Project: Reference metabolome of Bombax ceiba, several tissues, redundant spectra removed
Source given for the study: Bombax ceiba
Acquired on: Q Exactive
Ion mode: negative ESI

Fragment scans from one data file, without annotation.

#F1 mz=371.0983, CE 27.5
m/z | 相対強度 (%)
---: | ---:
57.0332 | 2
59.0126 | 14
68.9967 | 2
71.0126 | 16
72.9918 | 6
73.0282 | 2
75.0074 | 17
85.0283 | 20
87.0075 | 8
89.0231 | 4
93.0332 | 1
95.0127 | 7
99.0077 | 10
101.0231 | 2
103.0026 | 3
113.0234 | 29
115.0026 | 2
117.0182 | 3
121.0285 | 100
122.0318 | 3
129.0184 | 2
157.0128 | 1
175.0242 | 4
193.0339 | 2
231.0508 | 4
249.0613 | 28
353.0906 | 1
371.0983 | 77

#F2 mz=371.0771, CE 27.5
m/z | 相対強度 (%)
---: | ---:
59.0125 | 1
121.0285 | 100
122.0318 | 4
179.0342 | 11
371.0772 | 12

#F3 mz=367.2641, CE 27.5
m/z | 相対強度 (%)
---: | ---:
59.0123 | 2
133.0650 | 9
143.9050 | 1
149.0962 | 87
150.0998 | 5
168.8865 | 1
205.1592 | 47
206.1626 | 5
295.1696 | 4
328.1670 | 2
367.2641 | 100

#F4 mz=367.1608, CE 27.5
m/z | 相対強度 (%)
---: | ---:
55.0174 | 6
57.0333 | 3
59.0125 | 31
69.9575 | 10
71.0126 | 45
72.9916 | 2
73.0282 | 29
81.0171 | 2
83.0128 | 11
85.0283 | 25
87.0073 | 3
89.0230 | 8
97.0281 | 4
99.0075 | 9
101.0233 | 59
111.0078 | 3
113.0234 | 22
125.0229 | 4
131.0337 | 4
134.0363 | 5
143.0339 | 3
159.0290 | 5
161.0447 | 14
193.0496 | 5
233.0683 | 3
235.1183 | 100
236.1221 | 6
367.1608 | 70

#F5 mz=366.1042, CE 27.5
m/z | 相対強度 (%)
---: | ---:
59.0125 | 14
61.9870 | 100
71.0125 | 10
72.9917 | 2
75.0073 | 3
85.0281 | 5
89.0230 | 9
101.0232 | 5
113.0231 | 4
115.0752 | 8
116.0785 | 6
205.1235 | 3
348.1759 | 2

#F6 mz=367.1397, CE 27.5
m/z | 相対強度 (%)
---: | ---:
59.0125 | 4
121.0285 | 1
147.0443 | 2
148.0520 | 100
149.0552 | 5
163.0393 | 6
163.0756 | 64
164.0789 | 3

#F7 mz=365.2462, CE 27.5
m/z | 相対強度 (%)
---: | ---:
59.0124 | 34
60.6727 | 11
69.1780 | 100
94.2459 | 8
95.1224 | 9
111.3281 | 11
145.4465 | 10
177.8179 | 9
260.3784 | 11

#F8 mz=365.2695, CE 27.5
m/z | 相対強度 (%)
---: | ---:
59.0124 | 1
71.0489 | 1
78.9576 | 1
99.0439 | 1
155.1438 | 1
163.1119 | 1
165.1272 | 3
181.1225 | 2
199.1333 | 32
200.1365 | 2
347.2588 | 5
365.2695 | 100

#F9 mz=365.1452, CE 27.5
m/z | 相対強度 (%)
---: | ---:
57.0332 | 3
59.0125 | 14
67.0177 | 1
68.9968 | 1
71.0125 | 15
72.9920 | 4
73.0282 | 1
75.0075 | 17
85.0283 | 17
87.0074 | 5
89.0232 | 4
95.0127 | 3
99.0076 | 7
103.0023 | 2
113.0234 | 17
115.0024 | 1
115.0753 | 100
116.0787 | 3
117.0182 | 2
129.0186 | 2
175.0238 | 2
231.0506 | 2
249.0613 | 12
267.0720 | 1
305.1258 | 1
347.1344 | 2
365.1449 | 41

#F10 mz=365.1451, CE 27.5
m/z | 相対強度 (%)
---: | ---:
57.0333 | 3
59.0125 | 16
71.0125 | 19
72.9918 | 5
73.0281 | 2
75.0074 | 18
83.0126 | 1
85.0282 | 23
87.0074 | 8
89.0232 | 6
95.0127 | 6
99.0076 | 11
101.0233 | 1
103.0024 | 3
113.0233 | 29
115.0024 | 2
115.0753 | 100
116.0786 | 4
117.0183 | 4
129.0185 | 2
131.0338 | 1
175.0240 | 3
205.0711 | 2
223.0821 | 1
249.0612 | 5
267.0721 | 5
347.1341 | 2
365.1449 | 57

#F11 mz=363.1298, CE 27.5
m/z | 相対強度 (%)
---: | ---:
55.0175 | 3
57.0332 | 14
59.0125 | 17
71.0124 | 8
72.9918 | 2
75.0074 | 4
83.0125 | 8
84.0203 | 2
85.0282 | 100
87.0076 | 2
89.0230 | 2
99.0078 | 2
101.0232 | 6
111.0076 | 24
113.0236 | 3
113.0598 | 7
129.0184 | 32
157.0857 | 7
161.0449 | 2
172.9097 | 1
187.2093 | 1
205.0348 | 26
209.8278 | 2
223.0449 | 8
226.2045 | 2
267.0717 | 4
326.8177 | 1
363.1281 | 6

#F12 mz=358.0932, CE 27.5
m/z | 相対強度 (%)
---: | ---:
57.0334 | 3
71.0125 | 2
72.0078 | 4
100.0028 | 6
109.0282 | 4
111.0441 | 4
117.0335 | 4
123.0440 | 7
125.0234 | 43
133.0285 | 10
134.0364 | 2
135.0441 | 100
136.0474 | 3
137.0235 | 8
151.0393 | 5
160.0395 | 13
161.0235 | 40
162.0267 | 2
167.0346 | 2
176.0350 | 2
178.0502 | 59
179.0343 | 9
179.0533 | 3
196.0607 | 4
197.0449 | 36
222.0403 | 40
314.1037 | 2
358.0930 | 13

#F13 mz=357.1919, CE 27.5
m/z | 相対強度 (%)
---: | ---:
59.0125 | 100
71.0972 | 3
121.0283 | 5
169.1223 | 2
223.1336 | 3

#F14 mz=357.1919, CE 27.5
m/z | 相対強度 (%)
---: | ---:
51.9990 | 2
59.0125 | 100
118.9797 | 6
121.0285 | 4
165.1521 | 2
192.7705 | 2
223.1343 | 4
238.2021 | 2

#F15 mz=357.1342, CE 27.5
m/z | 相対強度 (%)
---: | ---:
93.0333 | 1
108.0205 | 2
121.0285 | 9
122.0365 | 3
134.0368 | 1
136.0157 | 71
137.0222 | 3
151.0392 | 100
152.0427 | 4
160.0515 | 1
162.0313 | 1
163.0393 | 1
175.0757 | 2
177.0555 | 1
311.1287 | 1
342.1111 | 5
357.1345 | 19

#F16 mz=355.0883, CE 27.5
m/z | 相対強度 (%)
---: | ---:
57.0333 | 7
59.0125 | 22
71.0125 | 42
72.9918 | 34
73.0279 | 34
75.0074 | 13
78.9576 | 7
85.0282 | 69
87.0077 | 25
95.0127 | 19
96.9590 | 28
99.0076 | 16
101.0231 | 14
113.0234 | 100
115.0029 | 7
126.9877 | 28
129.0179 | 17
131.0341 | 25
157.0135 | 9
168.9982 | 14
175.0243 | 47
179.0554 | 13
184.9787 | 15
226.9896 | 24
269.0003 | 40
270.0040 | 9
294.9796 | 19
355.0877 | 81

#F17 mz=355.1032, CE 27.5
m/z | 相対強度 (%)
---: | ---:
59.0125 | 10
71.0125 | 6
89.0235 | 4
101.0232 | 2
113.0233 | 3
132.0209 | 13
134.0364 | 8
151.0392 | 2
160.0158 | 67
175.0393 | 100
176.0428 | 6
191.0693 | 3
193.0500 | 18
217.0503 | 5
235.0249 | 2
235.0610 | 2
353.0404 | 1
355.1042 | 4

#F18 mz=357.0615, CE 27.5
m/z | 相対強度 (%)
---: | ---:
121.0284 | 100
122.0316 | 3
165.0188 | 1
180.0575 | 2
181.0649 | 7
225.0548 | 5
313.0719 | 7
357.0614 | 29

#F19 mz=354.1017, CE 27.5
m/z | 相対強度 (%)
---: | ---:
105.0334 | 1
121.0286 | 1
138.0316 | 1
160.0164 | 1
161.0235 | 23
162.0325 | 2
175.0394 | 3
176.0472 | 6
177.0549 | 11
179.0169 | 2
183.0114 | 1
194.0033 | 1
195.0116 | 9
209.0273 | 17
210.0350 | 27
211.0383 | 2
225.0586 | 100
226.0617 | 7
309.0775 | 1
354.1013 | 1

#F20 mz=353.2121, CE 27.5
m/z | 相対強度 (%)
---: | ---:
79.9560 | 2
96.9589 | 11
163.1120 | 100
164.1153 | 6
177.0913 | 77
178.0946 | 5
353.2117 | 100

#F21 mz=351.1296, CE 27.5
m/z | 相対強度 (%)
---: | ---:
57.0331 | 3
59.0126 | 17
68.9967 | 1
71.0125 | 16
72.9918 | 3
73.0286 | 2
75.0074 | 14
85.0283 | 16
87.0074 | 6
89.0230 | 4
95.0130 | 3
99.0074 | 8
101.0596 | 100
102.0630 | 2
103.0028 | 2
113.0234 | 23
114.0265 | 2
117.0183 | 3
129.0177 | 1
177.0175 | 2
231.0505 | 2
249.0611 | 13
267.0714 | 1
291.1088 | 2
351.1296 | 62

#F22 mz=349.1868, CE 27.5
m/z | 相対強度 (%)
---: | ---:
55.0176 | 3
58.0046 | 5
59.0125 | 94
71.0125 | 81
72.9917 | 7
73.0282 | 13
75.0075 | 2
83.0126 | 8
85.0282 | 22
87.0075 | 10
89.0231 | 56
95.0127 | 5
99.0076 | 6
101.0232 | 55
113.0233 | 33
119.0339 | 26
125.0239 | 2
131.0344 | 2
141.0912 | 9
143.0345 | 4
143.1065 | 3
149.0442 | 2
161.0446 | 15
169.1225 | 16
179.0551 | 2
187.1327 | 8
349.1868 | 100

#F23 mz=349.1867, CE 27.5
m/z | 相対強度 (%)
---: | ---:
55.0175 | 2
57.0333 | 3
58.0046 | 5
59.0125 | 100
60.0160 | 1
69.0333 | 1
71.0125 | 77
72.9917 | 7
73.0281 | 8
83.0125 | 7
85.0282 | 22
87.0075 | 4
87.0439 | 1
89.0232 | 76
95.0125 | 5
97.0285 | 1
99.0074 | 3
101.0232 | 54
113.0233 | 34
119.0339 | 29
131.0339 | 4
143.0343 | 5
149.0451 | 3
159.0293 | 2
161.0444 | 15
179.0554 | 9
187.1332 | 11
349.1867 | 15

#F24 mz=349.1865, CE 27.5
m/z | 相対強度 (%)
---: | ---:
55.0176 | 3
57.0331 | 4
58.0046 | 6
59.0125 | 100
71.0125 | 89
72.9918 | 8
73.0281 | 10
83.0125 | 7
85.0282 | 24
87.0075 | 5
87.0439 | 2
89.0232 | 74
95.0127 | 8
99.0076 | 4
101.0232 | 56
102.9846 | 2
113.0233 | 33
119.0339 | 33
120.0368 | 1
125.0235 | 2
131.0338 | 4
143.0341 | 5
149.0444 | 2
159.0289 | 4
161.0446 | 21
179.0555 | 9
187.1334 | 13
349.1865 | 62

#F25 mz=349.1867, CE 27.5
m/z | 相対強度 (%)
---: | ---:
55.0177 | 3
57.0332 | 5
58.0046 | 3
59.0125 | 100
71.0125 | 90
72.9917 | 7
73.0281 | 11
83.0126 | 7
85.0282 | 31
87.0075 | 4
87.0437 | 3
89.0232 | 65
90.0268 | 3
95.0126 | 6
99.0077 | 5
99.0439 | 3
101.0232 | 54
113.0233 | 32
119.0339 | 31
128.0348 | 3
131.0338 | 3
143.0341 | 6
146.0449 | 3
159.0291 | 4
161.0450 | 20
179.0551 | 7
187.1334 | 11
349.1867 | 45

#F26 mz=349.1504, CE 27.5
m/z | 相対強度 (%)
---: | ---:
55.0175 | 4
57.0332 | 20
59.0124 | 2
67.0176 | 2
71.0126 | 7
72.9918 | 2
73.0282 | 2
83.0125 | 11
84.0204 | 3
85.0283 | 100
86.0316 | 2
101.0232 | 5
111.0076 | 35
129.0183 | 48
130.0221 | 1
143.1069 | 14
161.0445 | 3
187.0242 | 2
205.0348 | 26
223.0455 | 6
349.1487 | 2

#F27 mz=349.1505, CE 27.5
m/z | 相対強度 (%)
---: | ---:
55.0176 | 5
57.0332 | 22
59.0124 | 1
67.0175 | 1
68.9968 | 1
71.0125 | 7
72.9917 | 2
73.0282 | 2
75.0076 | 1
83.0125 | 10
84.0202 | 3
85.0282 | 100
86.0315 | 2
101.0232 | 5
111.0076 | 34
129.0183 | 43
130.0214 | 1
143.1068 | 14
161.0446 | 2
187.0242 | 2
205.0347 | 25
223.0455 | 5
349.1505 | 2

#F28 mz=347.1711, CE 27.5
m/z | 相対強度 (%)
---: | ---:
55.0175 | 2
57.0332 | 2
58.0045 | 4
59.0125 | 100
69.0331 | 3
71.0126 | 70
72.9918 | 6
73.0281 | 2
83.0124 | 4
85.0283 | 13
87.0074 | 2
89.0232 | 63
95.0125 | 5
99.0075 | 2
99.0802 | 7
101.0233 | 48
113.0232 | 28
119.0339 | 34
131.0338 | 4
131.0709 | 2
143.0337 | 5
149.0446 | 3
161.0448 | 4
167.1069 | 37
168.1103 | 2
179.0548 | 6
185.1176 | 2
347.1710 | 49

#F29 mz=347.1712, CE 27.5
m/z | 相対強度 (%)
---: | ---:
55.0176 | 2
57.0333 | 2
58.0046 | 2
59.0125 | 52
71.0125 | 34
72.9919 | 2
73.0281 | 3
83.0126 | 4
85.0281 | 9
87.0076 | 3
89.0232 | 26
95.0129 | 2
99.0075 | 3
101.0232 | 25
111.0079 | 1
113.0233 | 12
119.0339 | 14
143.0337 | 2
161.0442 | 1
167.1067 | 10
179.0557 | 1
185.1176 | 6
194.9751 | 1
347.1709 | 100

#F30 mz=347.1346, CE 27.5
m/z | 相対強度 (%)
---: | ---:
55.0175 | 3
57.0332 | 19
59.0124 | 4
67.0175 | 2
71.0126 | 6
72.9918 | 2
73.0281 | 2
83.0125 | 11
84.0204 | 2
85.0282 | 100
86.0315 | 2
99.0075 | 1
101.0232 | 5
103.0392 | 1
108.0204 | 2
111.0076 | 29
129.0183 | 38
130.0215 | 2
141.0912 | 11
152.0104 | 3
161.0444 | 3
174.0916 | 1
187.0233 | 1
190.1234 | 1
205.0347 | 19
223.0455 | 6
288.1242 | 11
347.1335 | 1

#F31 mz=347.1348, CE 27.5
m/z | 相対強度 (%)
---: | ---:
55.0175 | 5
57.0332 | 20
59.0125 | 3
67.0177 | 1
68.9966 | 1
71.0126 | 8
72.9918 | 2
73.0280 | 3
75.0075 | 1
83.0126 | 11
84.0203 | 3
85.0282 | 100
86.0316 | 2
99.0076 | 1
101.0231 | 5
111.0076 | 31
129.0183 | 39
141.0910 | 11
161.0448 | 2
187.0239 | 1
205.0347 | 23
223.0455 | 4
347.1371 | 2

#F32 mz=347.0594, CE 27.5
m/z | 相対強度 (%)
---: | ---:
56.9790 | 1
59.0125 | 2
63.9611 | 2
74.9896 | 1
82.9947 | 2
86.9896 | 1
95.0126 | 9
108.0207 | 5
110.9899 | 14
121.0286 | 2
122.9898 | 4
123.0076 | 3
123.9976 | 7
126.9850 | 2
136.0156 | 3
137.0056 | 1
138.9848 | 2
139.9923 | 2
150.9847 | 2
154.9797 | 5
167.9879 | 35
201.1130 | 2
207.0498 | 2
215.0526 | 2
227.0710 | 17
228.0749 | 1
259.0433 | 100
260.0470 | 7

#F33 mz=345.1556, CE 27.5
m/z | 相対強度 (%)
---: | ---:
55.0176 | 4
57.0331 | 5
58.0046 | 4
59.0125 | 81
71.0126 | 76
72.0160 | 2
72.9919 | 6
73.0282 | 13
75.0077 | 2
83.0126 | 11
85.0283 | 28
87.0075 | 3
89.0232 | 40
95.0126 | 6
99.0075 | 6
101.0232 | 60
102.0263 | 1
113.0233 | 25
119.0339 | 23
121.1013 | 8
131.0042 | 1
143.0336 | 2
159.0291 | 3
161.0444 | 6
165.0916 | 2
176.1419 | 1
301.1649 | 2
345.1553 | 100

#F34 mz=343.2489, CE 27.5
m/z | 相対強度 (%)
---: | ---:
59.0124 | 1
69.0331 | 1
70.0576 | 1
83.0489 | 1
97.0646 | 1
99.0803 | 9
107.0128 | 1
121.1012 | 2
125.0959 | 2
137.0958 | 1
139.1115 | 1
149.1326 | 1
165.1277 | 1
171.1018 | 13
175.1114 | 1
193.1227 | 14
194.1260 | 1
197.1537 | 1
211.1331 | 3
225.1491 | 21
226.1523 | 1
243.1598 | 7
244.1645 | 1
293.2123 | 2
307.2281 | 1
311.2236 | 1
325.2379 | 1
343.2487 | 100

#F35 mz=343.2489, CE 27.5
m/z | 相対強度 (%)
---: | ---:
59.0125 | 1
69.0332 | 2
71.0964 | 1
83.0488 | 1
97.0644 | 1
99.0804 | 8
121.1012 | 4
125.0963 | 2
127.1117 | 1
137.0962 | 2
139.1122 | 1
149.1321 | 1
163.1125 | 1
165.1279 | 1
171.1019 | 25
172.1059 | 1
175.1130 | 1
193.1228 | 15
194.1261 | 1
211.1326 | 3
225.1491 | 21
226.1527 | 2
243.1154 | 1
243.1597 | 8
293.2127 | 3
311.2236 | 1
325.2391 | 1
343.2487 | 100

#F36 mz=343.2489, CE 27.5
m/z | 相対強度 (%)
---: | ---:
59.0123 | 2
69.0332 | 2
83.0490 | 2
97.0646 | 1
99.0803 | 11
107.0130 | 1
111.0805 | 1
112.9870 | 1
121.0283 | 1
125.0960 | 2
137.0962 | 1
149.1324 | 1
151.1121 | 1
165.1270 | 1
171.1017 | 7
175.1118 | 1
185.1183 | 1
191.1072 | 1
193.1227 | 18
194.1258 | 2
211.1334 | 4
225.1492 | 23
226.1525 | 1
243.1597 | 8
293.2126 | 3
311.2226 | 2
325.2386 | 2
343.2488 | 100

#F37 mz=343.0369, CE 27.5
m/z | 相対強度 (%)
---: | ---:
59.0125 | 91
68.9224 | 2
95.0072 | 2
154.0892 | 2
157.0344 | 6
159.0140 | 6
201.0249 | 100
202.0274 | 10

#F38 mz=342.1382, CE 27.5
m/z | 相対強度 (%)
---: | ---:
59.0126 | 5
71.0126 | 3
71.0911 | 1
89.0235 | 3
101.0234 | 2
113.0236 | 1
120.0114 | 100
121.0152 | 1
130.0866 | 1

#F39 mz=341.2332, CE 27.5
m/z | 相対強度 (%)
---: | ---:
57.0333 | 6
58.0047 | 6
59.0125 | 100
71.0126 | 81
72.9919 | 6
73.0283 | 9
85.0283 | 12
89.0232 | 80
97.0647 | 9
101.0231 | 34
113.0233 | 26
119.0339 | 29
121.0285 | 41
125.0961 | 91
127.0755 | 17
129.0911 | 89
141.0912 | 59
143.0340 | 7
155.1070 | 6
161.0448 | 6
167.1069 | 12
179.0554 | 29
193.0131 | 8
199.1332 | 13
252.1364 | 9
291.1968 | 6
297.2223 | 6
323.2250 | 7

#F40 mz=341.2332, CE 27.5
m/z | 相対強度 (%)
---: | ---:
59.0124 | 7
69.0333 | 3
71.0126 | 4
83.0488 | 1
84.0204 | 2
89.0231 | 5
95.0490 | 1
97.0284 | 1
97.0647 | 15
101.0235 | 1
113.0232 | 1
119.0340 | 1
125.0964 | 1
137.0958 | 2
165.1274 | 1
171.1016 | 7
175.1131 | 1
179.0552 | 2
193.1228 | 19
194.1257 | 1
211.1333 | 4
221.1180 | 1
225.1491 | 27
226.1532 | 2
243.1601 | 9
253.1449 | 1
291.1971 | 1
341.2332 | 100

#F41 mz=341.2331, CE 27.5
m/z | 相対強度 (%)
---: | ---:
59.0125 | 4
69.0332 | 2
71.0127 | 2
83.0489 | 1
84.0204 | 4
89.0231 | 2
97.0282 | 1
97.0646 | 10
99.0441 | 1
101.0232 | 1
113.0233 | 1
119.0337 | 1
125.0962 | 2
137.0961 | 1
171.1017 | 13
172.1053 | 1
179.0558 | 1
183.1384 | 1
193.1227 | 14
194.1259 | 1
211.1333 | 3
221.1168 | 1
225.1490 | 23
226.1527 | 1
243.1600 | 9
253.1432 | 1
291.1961 | 1
341.2330 | 100

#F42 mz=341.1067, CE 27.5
m/z | 相対強度 (%)
---: | ---:
59.0125 | 12
71.0125 | 8
74.9897 | 13
85.0281 | 1
89.0232 | 12
101.0234 | 4
109.0285 | 1
113.0234 | 3
118.9798 | 100
119.0337 | 4
119.9830 | 2
135.0441 | 1
137.0236 | 1
143.0340 | 1
161.0447 | 1
164.0468 | 3
171.0115 | 2
179.0552 | 5
179.0708 | 3
219.0844 | 2
237.0958 | 1
279.1065 | 2
341.1082 | 7

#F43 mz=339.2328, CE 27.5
m/z | 相対強度 (%)
---: | ---:
70.2706 | 1
163.1120 | 100
164.1154 | 5
339.2328 | 56

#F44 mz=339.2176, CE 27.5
m/z | 相対強度 (%)
---: | ---:
57.0332 | 5
58.0047 | 3
59.0124 | 6
71.0125 | 29
72.0204 | 17
84.0204 | 4
85.0282 | 6
95.0491 | 3
97.0647 | 11
98.0360 | 4
99.0802 | 18
109.0649 | 9
111.0807 | 8
123.0806 | 3
125.0599 | 5
125.0962 | 100
126.0996 | 4
127.0755 | 93
128.0794 | 4
139.0755 | 75
153.0912 | 5
167.1074 | 10
199.1336 | 15
252.1368 | 43
268.1322 | 15
289.1801 | 4
321.2074 | 6
339.2172 | 12

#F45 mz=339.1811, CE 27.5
m/z | 相対強度 (%)
---: | ---:
59.0125 | 5
65.0019 | 1
71.0125 | 1
72.9917 | 4
97.0646 | 5
125.0598 | 19
143.0704 | 70
144.0736 | 2
151.1117 | 13
152.1140 | 1
163.1127 | 1
169.1226 | 100
170.1261 | 5
183.0119 | 2
186.8702 | 1
195.1025 | 1
213.1126 | 90
214.1160 | 6
219.0289 | 1
245.1910 | 1
307.1907 | 1
321.2057 | 1
339.1819 | 8

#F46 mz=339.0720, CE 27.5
m/z | 相対強度 (%)
---: | ---:
59.0124 | 3
65.0384 | 2
67.0176 | 1
91.0177 | 59
92.0210 | 2
108.0205 | 1
109.0284 | 16
114.0914 | 3
121.0285 | 1
133.0283 | 1
135.0078 | 100
136.0105 | 4
137.0236 | 3
149.0237 | 2
153.0184 | 66
154.0221 | 2
161.0231 | 2
177.0184 | 1
189.0187 | 1
279.0513 | 1
339.0718 | 26

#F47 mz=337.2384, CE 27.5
m/z | 相対強度 (%)
---: | ---:
59.0124 | 3
59.0635 | 1
71.0128 | 1
84.9917 | 1
85.0647 | 1
97.0647 | 1
111.0075 | 1
111.0443 | 1
125.0965 | 1
127.1118 | 1
153.0911 | 1
156.9769 | 2
165.1275 | 1
171.1018 | 16
172.1042 | 1
233.1548 | 1
251.1649 | 10
252.1685 | 1
265.2389 | 1
319.2277 | 8
320.2304 | 1
335.2213 | 1
337.2384 | 100

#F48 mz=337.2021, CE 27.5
m/z | 相対強度 (%)
---: | ---:
59.0125 | 17
69.0332 | 9
71.0489 | 8
83.0490 | 11
95.0490 | 11
97.0282 | 13
97.0646 | 12
107.0491 | 100
110.0363 | 8
111.0078 | 19
123.0440 | 13
123.0804 | 10
125.0597 | 31
125.0961 | 45
133.0648 | 22
135.0804 | 14
147.0444 | 8
151.0753 | 21
153.0913 | 50
163.1120 | 12
191.1071 | 32
217.1224 | 17
267.1234 | 12
287.1659 | 15
319.1911 | 93
319.2280 | 26
320.1951 | 12
337.2013 | 35

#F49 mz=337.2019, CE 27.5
m/z | 相対強度 (%)
---: | ---:
59.0125 | 17
71.0124 | 8
81.0333 | 13
83.0126 | 18
83.0490 | 8
84.0205 | 25
95.0491 | 11
97.0647 | 41
107.0491 | 28
111.0076 | 23
123.0806 | 16
125.0596 | 11
125.0962 | 36
127.0752 | 8
135.0806 | 35
153.0912 | 43
163.1121 | 12
165.0912 | 9
191.1071 | 29
207.1021 | 33
209.1176 | 28
223.1337 | 27
239.1288 | 25
241.1438 | 23
268.1318 | 100
269.1369 | 18
319.1918 | 41
337.2023 | 59

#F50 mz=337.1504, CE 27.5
m/z | 相対強度 (%)
---: | ---:
55.0175 | 4
59.0125 | 28
71.0125 | 100
72.9917 | 4
73.0282 | 18
75.0073 | 4
83.0125 | 8
85.0282 | 32
85.9995 | 3
87.0074 | 15
89.0233 | 11
95.0127 | 5
99.0077 | 7
99.0438 | 5
101.0232 | 38
113.0234 | 25
119.0336 | 4
125.0231 | 3
143.0706 | 7
159.0291 | 8
161.0447 | 32
161.0809 | 38
175.0265 | 23
176.0345 | 40
187.0968 | 14
191.0554 | 18
277.1297 | 17
305.1237 | 5

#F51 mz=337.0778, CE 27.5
m/z | 相対強度 (%)
---: | ---:
57.0333 | 7
59.0125 | 6
68.9969 | 3
71.0126 | 11
73.0282 | 2
78.9578 | 5
83.0126 | 5
85.0282 | 41
87.0074 | 5
89.0232 | 2
99.0076 | 5
101.0233 | 5
110.9844 | 3
111.0076 | 11
111.0189 | 5
113.0233 | 7
113.9948 | 16
115.0026 | 12
127.0026 | 4
129.0184 | 17
131.0703 | 3
157.0134 | 5
174.0162 | 18
175.0240 | 12
205.0350 | 8
223.0452 | 3
277.0564 | 18
337.0778 | 100
